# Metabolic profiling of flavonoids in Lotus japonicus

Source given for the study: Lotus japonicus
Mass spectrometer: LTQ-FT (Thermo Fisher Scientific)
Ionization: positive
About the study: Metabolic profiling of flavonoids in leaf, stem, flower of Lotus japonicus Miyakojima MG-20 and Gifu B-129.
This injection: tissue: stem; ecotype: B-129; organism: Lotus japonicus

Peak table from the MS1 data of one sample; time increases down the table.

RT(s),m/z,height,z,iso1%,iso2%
1721,789.1907,2.4e4,1,40,-
1721,235.1802,2.1e4,-,-,-
1721,241.0697,1.2e4,-,-,-
1721,653.2597,8.5e3,-,-,-
1721,889.2598,8.5e3,-,-,-
1721,650.1860,8.3e3,2,103,-
1722,395.0992,2.5e4,2,34,-
1722,805.1630,1.9e4,1,41,-
1722,530.1542,1.6e4,2,45,-
1722,534.0454,1.2e4,-,-,-
1722,369.1519,9.4e3,-,-,-
1723,515.1307,3.3e4,2,51,-
1723,505.0919,2.8e4,1,24,-
1723,609.2672,1.9e4,-,-,-
1723,573.0942,1.7e4,1,25,54
1723,565.1001,1.7e4,1,39,-
1723,540.6121,1.7e4,3,118,-
1723,304.6405,1.2e4,2,30,-
1724,813.1568,8.6e3,-,-,-
1725,880.3484,3.5e4,1,47,-
1725,503.1157,2.9e4,1,24,-
1725,241.0705,2.7e4,-,-,-
1725,994.2751,1.2e4,1,62,-
1725,500.6089,1.2e4,-,-,-
1725,481.1341,1.1e4,-,-,-
1725,635.1626,9.1e3,2,62,-
1725,258.0970,8.3e3,-,-,-
1726,235.1804,2.4e4,-,-,-
1726,445.1614,2.2e4,-,-,-
1726,423.1795,1.6e4,-,-,-
1726,260.1125,9.5e3,-,-,-
1727,309.9976,2.2e4,-,-,-
1727,775.1158,1.5e4,-,-,-
1727,433.6083,1.3e4,-,-,-
1727,428.1438,1.2e4,2,38,-
1728,581.1500,3.3e4,1,24,-
1728,543.0473,2.2e4,1,25,47
1728,263.0525,2.1e4,-,-,-
1728,500.1073,2.0e4,-,-,-
1729,638.1497,3.3e4,2,69,-
